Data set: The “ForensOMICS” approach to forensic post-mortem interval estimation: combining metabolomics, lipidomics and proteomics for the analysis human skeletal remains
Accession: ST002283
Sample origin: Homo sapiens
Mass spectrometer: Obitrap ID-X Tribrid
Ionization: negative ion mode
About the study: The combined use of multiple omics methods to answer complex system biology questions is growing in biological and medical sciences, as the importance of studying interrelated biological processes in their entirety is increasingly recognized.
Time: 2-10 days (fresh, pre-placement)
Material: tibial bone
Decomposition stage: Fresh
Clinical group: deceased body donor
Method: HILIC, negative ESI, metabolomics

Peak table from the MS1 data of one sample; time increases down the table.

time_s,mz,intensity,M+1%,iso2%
542,1103.605,5.5e4,52,-
542,1013.623,3.8e4,86,-
542,951.595,3.3e4,-,-
542,733.550,3.2e4,-,-
543,1035.618,1.5e5,62,19
543,572.341,3.1e4,-,-
543,758.464,3.1e4,-,-
543,859.625,1.4e5,52,16
543,726.623,1.2e5,60,-
543,1031.774,7.4e4,88,-
543,921.593,4.1e4,-,-
543,512.176,4.0e4,-,-
543,827.616,3.7e4,-,-
543,1165.574,3.5e4,-,-
543,625.260,3.4e4,-,-
543,735.544,3.0e4,-,-
544,817.653,1.3e5,68,-
544,600.373,6.5e4,-,-
544,962.772,3.2e4,-,-
544,893.668,1.3e5,68,-
544,828.621,3.2e4,-,-
545,1005.757,8.3e4,-,-
545,863.657,5.8e4,67,-
545,1065.722,3.2e4,-,-
545,612.388,3.1e4,-,-
546,700.607,7.5e4,61,-
546,931.614,5.4e4,-,-
546,915.696,4.1e4,-,-
546,1057.754,3.8e4,-,-
546,375.255,3.4e4,-,-
546,854.638,3.3e4,-,-
546,625.448,2.9e4,-,-
546,1044.697,3.6e4,-,-
547,629.489,1.4e5,37,33
547,1088.724,3.8e4,-,-
547,1081.708,5.5e4,-,-
547,529.460,2.9e4,-,-
548,985.734,1.2e5,-,-
548,692.617,9.3e4,51,-
548,959.713,6.6e4,66,-
548,1006.759,6.4e4,-,-
548,896.687,5.6e4,-,-
548,759.613,4.8e4,-,-
548,1051.714,4.0e4,50,-
548,907.683,3.4e4,-,-
548,913.687,3.3e4,-,-
548,682.525,1.0e5,-,-
549,841.637,1.5e5,59,-
550,986.734,4.2e4,-,-
550,895.682,1.2e5,-,-
550,775.485,8.2e4,-,-
550,1039.739,8.1e4,71,-
550,708.543,6.7e4,-,-
550,794.647,5.2e4,-,-
550,918.663,3.3e4,-,-
550,1130.733,3.1e4,-,-
550,716.594,3.1e4,-,-
551,1023.745,1.4e5,69,-
551,844.637,1.2e5,46,46
551,956.718,9.9e4,-,-
551,922.656,8.1e4,55,-
551,760.614,4.3e4,-,-
551,1012.759,3.6e4,-,-
551,1123.909,3.1e4,-,-
551,696.612,1.1e5,-,-
551,1042.759,9.3e4,-,-
551,1019.777,6.6e4,-,-
551,1103.710,5.2e4,72,-
551,751.500,3.6e4,-,-
551,921.596,3.5e4,-,-
552,1036.734,1.4e5,43,24
552,626.570,5.3e4,-,-
552,1129.729,4.9e4,-,-
552,411.268,3.7e4,-,-
552,928.687,1.3e5,-,-
552,979.700,5.8e4,85,-
552,1057.710,4.9e4,-,-
553,1072.709,4.4e4,-,-
553,891.647,3.4e4,-,-
553,995.659,3.3e4,-,-
554,896.640,1.5e5,47,-
554,996.769,1.3e5,-,-
554,893.668,1.3e5,-,-
554,1041.755,1.1e5,-,-
554,818.625,1.1e5,64,54
554,640.622,6.2e4,49,-
554,1022.741,5.6e4,-,-
554,648.591,4.7e4,-,-
554,897.695,3.8e4,-,-
554,1033.709,6.8e4,57,-
554,964.628,5.9e4,57,-
555,1065.721,3.9e4,72,-
555,901.665,1.5e5,51,-
555,1087.721,5.5e4,-,-
555,1107.723,4.8e4,99,-
555,911.675,4.7e4,55,-
555,612.546,4.7e4,-,-
555,1082.712,3.2e4,95,-
555,908.640,3.0e4,-,-
555,700.444,2.9e4,-,-
